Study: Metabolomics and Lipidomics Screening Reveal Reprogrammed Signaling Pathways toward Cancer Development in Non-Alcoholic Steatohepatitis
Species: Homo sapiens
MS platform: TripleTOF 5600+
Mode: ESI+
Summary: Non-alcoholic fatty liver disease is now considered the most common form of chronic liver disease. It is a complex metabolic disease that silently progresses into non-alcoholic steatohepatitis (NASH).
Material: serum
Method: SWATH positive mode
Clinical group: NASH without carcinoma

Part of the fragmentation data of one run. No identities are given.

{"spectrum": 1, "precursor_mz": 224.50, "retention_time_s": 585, "mz_array": [149.025, 205.160, 73.065, 159.066, 165.055, 131.104, 207.164, 121.064, 93.071, 220.181, 145.104, 177.057, 217.110, 91.055, 206.157, 146.060, 77.039, 118.061, 171.103, 209.154, 129.070, 141.003, 161.100, 203.143, 178.069, 158.029, 133.102, 219.175, 215.148, 117.068, 149.061, 123.078, 217.160, 121.026, 211.103, 173.086], "intensity_array": [999, 834, 644, 565, 464, 433, 347, 338, 272, 271, 255, 221, 220, 217, 215, 211, 206, 203, 201, 198, 188, 177, 168, 165, 161, 157, 148, 147, 145, 144, 139, 138, 135, 132, 132, 131]}

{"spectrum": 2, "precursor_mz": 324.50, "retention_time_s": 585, "mz_array": [302.105, 301.126, 133.084, 315.127, 305.159, 317.114, 256.099, 197.926, 303.121, 149.028, 241.095, 309.217, 255.111, 112.895, 89.060, 306.153, 287.104, 213.108, 321.132, 311.098, 257.136, 305.099, 152.068, 309.108, 177.112, 225.068, 189.130, 273.116, 162.061, 131.104, 283.173, 111.116, 242.093, 300.137, 296.187, 319.110], "intensity_array": [999, 982, 624, 565, 529, 525, 509, 493, 483, 448, 433, 421, 420, 415, 383, 375, 351, 349, 342, 336, 333, 333, 324, 322, 318, 308, 283, 264, 264, 255, 254, 252, 248, 247, 245, 241]}

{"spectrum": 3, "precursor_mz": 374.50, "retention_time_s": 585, "mz_array": [355.068, 149.024, 363.179, 267.001, 147.054, 362.156, 371.100, 356.071, 364.182, 177.113, 133.088, 360.240, 360.191, 73.045, 261.105, 281.048, 370.252, 369.171, 341.095, 357.078, 372.108, 199.924, 191.085, 368.137, 112.896, 342.153, 367.162, 356.180, 371.235, 368.214, 361.180, 351.155, 371.183, 353.189, 279.153, 179.115], "intensity_array": [999, 964, 823, 444, 428, 416, 401, 381, 366, 333, 326, 324, 313, 305, 301, 287, 286, 286, 286, 281, 277, 256, 250, 245, 244, 235, 234, 211, 206, 203, 202, 200, 184, 180, 177, 171]}

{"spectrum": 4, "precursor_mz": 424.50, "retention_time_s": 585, "mz_array": [147.047, 411.751, 133.086, 221.083, 412.252, 177.113, 409.189, 207.032, 411.167, 422.208, 295.107, 413.253, 389.739, 419.236, 89.061, 398.254, 279.127, 416.248, 412.749, 407.130, 149.023, 235.097, 205.115, 413.172, 112.896, 297.100, 103.024, 185.120, 421.186, 385.149, 227.131, 415.252, 405.223, 390.239, 183.103, 249.145], "intensity_array": [999, 960, 671, 659, 559, 525, 514, 476, 471, 426, 392, 389, 388, 359, 355, 350, 345, 339, 337, 293, 291, 270, 267, 263, 260, 249, 248, 247, 245, 243, 242, 232, 229, 225, 224, 222]}

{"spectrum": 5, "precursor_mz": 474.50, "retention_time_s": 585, "mz_array": [445.120, 433.762, 147.051, 341.015, 429.092, 133.085, 369.121, 446.122, 177.112, 221.083, 342.015, 447.120, 434.265, 472.291, 460.271, 430.087, 459.283, 462.148, 281.049, 89.059, 463.258, 459.173, 453.207, 448.116, 295.102, 434.763, 207.032, 465.240, 469.217, 343.016, 461.300, 364.287, 444.220, 329.249, 283.056, 431.076], "intensity_array": [999, 802, 701, 647, 580, 508, 499, 424, 400, 399, 346, 301, 282, 278, 275, 261, 254, 244, 239, 230, 229, 223, 222, 216, 200, 188, 178, 173, 169, 158, 147, 145, 145, 142, 139, 138]}

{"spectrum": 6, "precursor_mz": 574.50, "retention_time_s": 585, "mz_array": [569.297, 571.281, 553.260, 301.129, 551.290, 551.231, 567.244, 555.274, 562.314, 559.337, 568.272, 563.259, 133.086, 557.455, 564.352, 565.251, 554.280, 563.411, 545.300, 566.347, 555.349, 371.113, 177.112, 567.284, 547.341, 552.828, 560.477, 563.370, 553.346, 546.311, 559.467, 554.782, 550.327], "intensity_array": [999, 940, 855, 485, 456, 444, 439, 435, 423, 388, 355, 351, 345, 317, 308, 307, 293, 283, 279, 271, 270, 267, 265, 260, 256, 255, 247, 235, 233, 231, 223, 222, 220]}

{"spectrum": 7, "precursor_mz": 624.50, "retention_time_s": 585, "mz_array": [166.086, 619.386, 620.248, 613.313, 120.080, 610.188, 620.748, 601.266, 611.188, 355.068, 617.471, 619.755, 619.493, 612.193, 602.271, 614.326, 620.389, 620.492, 606.360, 608.387, 607.403, 497.206, 615.448, 616.441, 613.198, 356.068, 370.177, 621.253], "intensity_array": [999, 768, 704, 686, 608, 594, 577, 565, 484, 460, 437, 428, 374, 355, 310, 289, 247, 179, 173, 169, 166, 161, 157, 157, 157, 134, 131, 131]}

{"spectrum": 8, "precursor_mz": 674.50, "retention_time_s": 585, "mz_array": [657.344, 658.350, 655.331, 177.088, 659.348, 671.326, 650.397, 654.367, 658.205, 654.270, 650.715, 663.409, 672.393, 664.394, 651.233, 672.332, 120.081, 355.077, 651.706, 324.155, 660.340, 652.411, 133.087, 429.085, 654.765, 612.235, 642.415, 668.258, 235.103], "intensity_array": [999, 341, 226, 218, 216, 189, 146, 142, 126, 125, 120, 116, 110, 109, 85, 85, 83, 83, 79, 75, 73, 73, 72, 71, 71, 65, 64, 63, 63]}

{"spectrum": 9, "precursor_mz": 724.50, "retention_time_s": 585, "mz_array": [699.279, 699.782, 698.788, 177.086, 700.280, 718.257, 715.343, 717.371, 703.345, 324.154, 718.767, 709.450, 710.266, 701.363, 654.755, 710.449, 708.410, 709.781, 721.267, 698.447, 719.129, 702.042, 700.776, 716.435, 120.081, 722.419, 721.650, 706.211, 690.272, 702.363, 719.375], "intensity_array": [999, 502, 442, 440, 413, 393, 309, 290, 257, 245, 243, 223, 220, 219, 218, 211, 201, 186, 181, 179, 168, 160, 157, 156, 136, 132, 131, 130, 122, 120, 119]}

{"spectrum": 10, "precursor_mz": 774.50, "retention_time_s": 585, "mz_array": [770.454, 771.471, 766.243, 761.483, 761.241, 758.228, 766.481, 759.382, 762.223, 765.980, 765.454, 768.478, 759.225, 768.874, 768.673, 765.736, 761.976, 754.279, 764.443, 772.463, 770.687, 765.280, 753.455, 754.466, 769.485, 761.738, 760.264, 770.908, 757.284, 772.270, 762.470, 755.477, 752.302, 767.696], "intensity_array": [999, 726, 674, 529, 522, 494, 490, 431, 409, 405, 398, 366, 352, 332, 326, 325, 324, 322, 319, 303, 302, 268, 266, 266, 263, 261, 261, 251, 249, 247, 239, 238, 232, 227]}

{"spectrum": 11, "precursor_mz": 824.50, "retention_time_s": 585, "mz_array": [814.485, 815.485, 821.519, 822.017, 821.269, 819.427, 817.018, 817.506, 816.501, 822.272, 793.753, 821.767, 817.270, 811.493, 818.287, 810.277, 801.482, 820.506, 809.503, 816.758, 802.477, 822.750, 794.007, 814.266, 818.483, 808.509, 807.474, 806.262, 822.516, 815.904, 813.095, 812.496, 819.100, 808.828, 809.706, 804.493], "intensity_array": [999, 722, 664, 421, 421, 417, 385, 380, 368, 353, 349, 348, 334, 263, 251, 240, 231, 221, 220, 203, 201, 195, 192, 187, 186, 185, 180, 180, 178, 177, 177, 173, 173, 168, 168, 168]}

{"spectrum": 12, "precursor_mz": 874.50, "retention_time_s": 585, "mz_array": [858.513, 859.520, 860.518, 863.491, 849.535, 872.549, 849.292, 872.803, 849.792, 870.296, 845.036, 844.789, 866.533, 865.523, 855.037, 863.766, 845.284, 861.534, 850.038, 862.309, 849.041, 862.534, 851.722, 868.516, 864.461, 856.307, 869.789, 860.743, 865.751, 867.531, 857.733, 858.757, 860.340, 872.289, 858.312, 854.779], "intensity_array": [999, 473, 394, 315, 305, 258, 246, 163, 163, 153, 145, 134, 133, 132, 131, 130, 129, 128, 123, 122, 121, 115, 114, 113, 109, 106, 106, 105, 105, 102, 101, 101, 100, 98, 98, 97]}

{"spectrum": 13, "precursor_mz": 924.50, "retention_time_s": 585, "mz_array": [902.541, 907.492, 903.544, 904.549, 904.814, 905.572, 905.321, 908.503, 900.566, 906.554, 922.564, 900.816, 905.073, 917.570, 900.326, 917.802, 909.560, 901.765, 910.331, 911.537, 914.557, 908.566, 921.525, 849.492, 902.001, 915.568, 922.337, 904.327, 903.907, 901.327, 914.308, 920.573, 911.319, 907.785, 918.787, 900.080], "intensity_array": [999, 657, 551, 505, 300, 263, 247, 196, 190, 179, 167, 167, 156, 143, 135, 133, 131, 125, 121, 119, 117, 116, 115, 112, 111, 108, 101, 100, 100, 100, 96, 91, 91, 91, 87, 86]}

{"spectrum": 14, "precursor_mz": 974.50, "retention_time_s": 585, "mz_array": [960.589, 960.347, 947.600, 965.591, 971.593, 955.590, 961.597, 963.586, 960.099, 946.581, 965.830, 959.848, 953.831, 970.343, 953.582, 964.104, 967.602, 969.354, 954.363, 964.599, 964.342, 956.354, 960.853, 971.354, 957.560, 949.587, 965.096, 952.569, 959.548, 967.370, 958.586, 961.095, 970.591, 967.847, 954.117, 947.329], "intensity_array": [999, 515, 475, 468, 445, 427, 410, 391, 391, 388, 373, 365, 357, 355, 351, 334, 334, 334, 333, 328, 316, 314, 308, 303, 301, 300, 297, 295, 290, 284, 282, 277, 272, 272, 256, 255]}

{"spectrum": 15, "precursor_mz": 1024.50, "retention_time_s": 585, "mz_array": [1005.985, 1004.604, 992.620, 1009.592, 1003.363, 1006.501, 992.358, 1019.877, 1005.612, 1021.623, 1020.633, 992.113, 984.626, 1019.634, 997.853, 993.867, 1021.309, 1016.372, 1019.383, 988.123, 1016.634, 1010.841, 988.618, 988.858, 998.618, 1017.382, 1012.119, 1002.624, 1007.605, 1005.363, 1015.389, 1015.626, 1007.019, 1003.613, 995.352, 999.612], "intensity_array": [999, 931, 675, 617, 597, 589, 557, 555, 552, 537, 528, 492, 491, 481, 475, 465, 463, 461, 452, 445, 442, 433, 429, 426, 420, 414, 405, 402, 395, 385, 369, 369, 366, 366, 366, 365]}

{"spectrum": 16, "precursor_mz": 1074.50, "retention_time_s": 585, "mz_array": [1069.573, 1053.406, 1070.582, 1054.421, 1071.590, 1058.652, 1057.975, 1060.638, 1055.418, 1053.620, 1070.444, 1055.620, 888.329, 1072.411, 1054.617, 1059.402, 1052.647, 1062.646, 1057.408, 1068.592, 1054.905, 1050.881, 1047.404, 1051.250, 1072.553, 1068.373, 1054.101, 889.341, 1063.647, 1046.416, 1043.634, 1053.129, 1053.942, 1069.141, 1072.145, 1065.646], "intensity_array": [999, 883, 720, 559, 487, 234, 222, 219, 188, 188, 176, 168, 163, 162, 158, 158, 154, 144, 144, 138, 130, 129, 129, 126, 121, 120, 119, 119, 117, 116, 115, 114, 112, 110, 106, 103]}

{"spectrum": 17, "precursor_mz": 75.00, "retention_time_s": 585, "mz_array": [59.049, 69.044, 60.045, 53.001, 61.035, 55.052, 60.080, 65.037, 72.043, 58.064], "intensity_array": [999, 176, 139, 134, 114, 77, 54, 49, 48, 45]}

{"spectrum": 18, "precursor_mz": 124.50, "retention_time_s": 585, "mz_array": [118.088, 58.066, 59.050, 65.040, 59.074, 91.054, 121.030, 77.039, 118.067, 73.066, 117.063, 114.094, 109.014, 70.065, 122.096, 55.055, 72.082, 67.053, 109.079, 69.073, 93.040, 56.052, 57.074], "intensity_array": [999, 663, 212, 207, 191, 140, 137, 114, 108, 104, 103, 93, 91, 88, 85, 83, 65, 60, 59, 58, 54, 50, 46]}

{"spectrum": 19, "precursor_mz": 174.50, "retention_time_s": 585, "mz_array": [162.113, 135.045, 149.025, 163.135, 115.058, 161.089, 158.093, 118.085, 89.062, 91.055, 163.043, 107.072, 165.070, 107.050, 135.107, 170.098, 84.961, 128.065, 93.068, 151.112, 131.086, 147.063, 105.071, 59.050, 136.077, 65.039, 133.068, 70.066, 57.071, 85.029, 97.068, 55.055, 120.083, 117.062, 150.029, 131.052], "intensity_array": [999, 685, 607, 591, 337, 310, 272, 270, 267, 267, 264, 253, 250, 247, 240, 234, 231, 221, 220, 213, 210, 209, 195, 180, 177, 171, 169, 169, 164, 160, 160, 157, 155, 141, 140, 137]}

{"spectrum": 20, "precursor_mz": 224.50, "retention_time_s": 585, "mz_array": [149.025, 205.162, 73.066, 159.067, 207.159, 217.113, 220.181, 222.116, 165.054, 206.164, 91.056, 93.071, 158.030, 177.129, 219.176, 77.040, 145.103, 133.099, 59.050, 131.109, 129.068, 143.083, 203.058, 201.056, 214.094, 209.160, 117.070, 204.092, 121.066, 121.030, 192.092, 162.081, 134.097, 121.103, 219.064, 141.004], "intensity_array": [999, 955, 662, 479, 420, 398, 339, 334, 326, 299, 291, 289, 281, 259, 244, 236, 233, 224, 203, 203, 192, 187, 187, 173, 172, 170, 169, 167, 163, 163, 151, 149, 146, 144, 144, 140]}

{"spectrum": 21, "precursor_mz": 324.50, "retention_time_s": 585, "mz_array": [301.135, 315.134, 255.120, 279.133, 302.098, 241.098, 297.151, 133.085, 317.117, 257.103, 256.104, 309.188, 302.191, 287.104, 321.186, 197.927, 207.147, 311.129, 307.157, 199.172, 211.093, 163.083, 284.101, 112.896, 318.117, 283.173, 228.105, 114.895, 155.087, 267.190, 260.150, 171.122, 321.124, 253.192, 318.228, 313.139], "intensity_array": [999, 646, 606, 586, 561, 533, 422, 372, 350, 348, 324, 320, 314, 307, 301, 296, 272, 270, 269, 257, 254, 231, 223, 223, 223, 223, 222, 211, 209, 205, 202, 201, 200, 199, 198, 198]}

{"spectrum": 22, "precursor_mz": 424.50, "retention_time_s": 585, "mz_array": [147.049, 185.119, 411.753, 207.032, 133.087, 421.227, 409.189, 221.085, 416.258, 295.115, 89.061, 149.023, 191.075, 399.248, 415.262, 177.113, 412.258, 418.142, 221.140, 419.219, 369.134, 408.155, 390.733, 145.068, 363.174, 341.019, 103.025, 281.048, 195.143, 274.128, 189.097, 417.292, 112.897, 183.107, 401.191, 407.185], "intensity_array": [999, 747, 722, 715, 715, 706, 677, 634, 620, 558, 499, 471, 406, 402, 393, 392, 330, 329, 316, 312, 310, 308, 301, 293, 290, 280, 267, 256, 253, 252, 251, 249, 249, 246, 244, 244]}

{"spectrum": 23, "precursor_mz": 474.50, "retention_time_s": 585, "mz_array": [429.092, 147.056, 445.121, 341.021, 433.765, 133.087, 446.128, 369.127, 221.088, 89.061, 447.125, 462.257, 177.115, 460.294, 434.267, 295.109, 281.053, 459.277, 466.232, 342.020, 430.085, 459.170, 453.208, 207.031, 371.121, 343.022, 469.209, 463.171, 296.100, 467.262, 191.077, 467.197, 131.071, 464.245, 465.258, 462.136], "intensity_array": [999, 959, 959, 951, 769, 611, 569, 476, 464, 410, 374, 360, 360, 359, 331, 320, 318, 306, 295, 277, 271, 267, 265, 255, 245, 236, 228, 227, 219, 215, 193, 188, 186, 180, 180, 180]}

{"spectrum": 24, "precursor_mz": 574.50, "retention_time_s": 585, "mz_array": [569.291, 567.272, 560.323, 563.425, 553.319, 564.352, 559.339, 571.257, 553.257, 562.414, 555.274, 568.288, 554.282, 559.474, 133.087, 566.338, 570.284, 557.344, 551.242, 562.542, 552.325, 551.302, 571.322, 570.702, 561.406], "intensity_array": [999, 962, 744, 708, 596, 571, 551, 498, 490, 435, 423, 379, 366, 347, 340, 339, 301, 289, 286, 269, 248, 228, 225, 214, 213]}

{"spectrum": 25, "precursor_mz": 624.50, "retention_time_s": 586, "mz_array": [613.317, 619.391, 166.087, 120.082, 601.266, 610.182, 620.248, 355.072, 620.750, 617.468, 611.180, 619.487, 619.757, 612.191, 602.272, 620.396, 611.238, 606.373, 497.203, 618.480, 607.385, 620.489, 613.208, 615.325, 133.087, 600.462, 615.450, 356.074, 221.084, 614.322, 611.328, 611.743, 589.344, 609.404, 177.112], "intensity_array": [999, 998, 974, 864, 806, 746, 629, 598, 561, 523, 492, 436, 429, 406, 365, 295, 289, 265, 237, 228, 201, 201, 198, 190, 178, 177, 177, 175, 173, 150, 150, 150, 144, 144, 140]}

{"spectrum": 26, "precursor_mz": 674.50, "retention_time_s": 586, "mz_array": [657.352, 658.353, 659.350, 671.332, 655.297, 177.089, 654.378, 650.411, 661.219, 664.411, 324.159, 655.362, 663.421, 665.406, 658.200, 654.265, 429.097, 657.717, 652.408, 657.240, 669.201, 660.328, 672.413, 668.262, 120.082, 654.753, 659.217, 656.371, 670.216, 667.271, 591.197], "intensity_array": [999, 400, 268, 202, 184, 175, 124, 112, 102, 100, 96, 93, 90, 84, 84, 77, 76, 75, 73, 71, 69, 68, 67, 67, 62, 61, 61, 60, 56, 56, 56]}

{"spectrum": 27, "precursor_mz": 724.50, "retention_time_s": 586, "mz_array": [699.287, 698.786, 699.785, 177.086, 717.371, 718.265, 720.661, 703.333, 710.457, 324.156, 701.381, 709.782, 715.344, 700.277, 718.769, 710.273, 700.780, 120.081, 704.363, 708.419, 701.840, 716.349, 611.250, 716.434, 709.251, 719.250, 710.773, 717.768, 720.451, 721.767, 709.427], "intensity_array": [999, 661, 487, 466, 368, 299, 284, 278, 268, 267, 266, 264, 258, 223, 218, 199, 165, 159, 158, 152, 150, 141, 141, 138, 137, 134, 134, 131, 124, 124, 123]}

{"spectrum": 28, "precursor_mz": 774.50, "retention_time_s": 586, "mz_array": [770.454, 771.461, 766.235, 766.482, 766.734, 762.483, 758.224, 761.477, 761.382, 768.679, 769.269, 768.489, 765.481, 768.267, 760.226, 769.483, 759.375, 751.469, 754.464, 767.468, 760.971, 761.231, 753.300, 753.458, 765.265, 761.974, 756.841, 752.969, 770.703, 761.830, 765.983, 762.386, 770.255, 768.880, 761.722, 752.466], "intensity_array": [999, 616, 590, 581, 563, 556, 554, 532, 522, 517, 500, 468, 459, 435, 422, 418, 408, 403, 397, 384, 382, 375, 373, 364, 350, 350, 349, 341, 327, 326, 319, 318, 312, 311, 302, 301]}

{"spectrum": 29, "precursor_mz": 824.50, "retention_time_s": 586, "mz_array": [814.483, 821.515, 821.769, 815.489, 817.512, 819.439, 817.275, 820.457, 822.021, 822.291, 821.272, 816.507, 813.106, 808.502, 808.841, 813.309, 817.017, 812.502, 805.419, 816.106, 811.490, 818.267, 801.498, 817.775, 807.498, 811.287, 803.485], "intensity_array": [999, 591, 591, 389, 339, 336, 323, 320, 288, 287, 275, 247, 237, 235, 226, 210, 191, 184, 183, 181, 174, 168, 159, 152, 147, 147, 140]}

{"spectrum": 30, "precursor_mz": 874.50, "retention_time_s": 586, "mz_array": [858.515, 863.469, 859.514, 860.515, 872.552, 864.492, 872.812, 865.510, 861.523, 851.529, 849.545, 860.315, 849.297, 855.527, 866.543, 805.461, 857.732, 862.547, 852.129, 870.310, 853.273, 852.317, 851.732, 870.058, 852.515, 853.747, 849.783, 850.538, 871.537, 865.043, 856.535, 869.154, 855.755, 858.344, 857.136], "intensity_array": [999, 605, 506, 344, 276, 254, 226, 182, 155, 152, 152, 130, 129, 125, 120, 112, 110, 110, 108, 105, 104, 102, 98, 95, 94, 94, 92, 92, 91, 89, 89, 85, 85, 83, 83]}
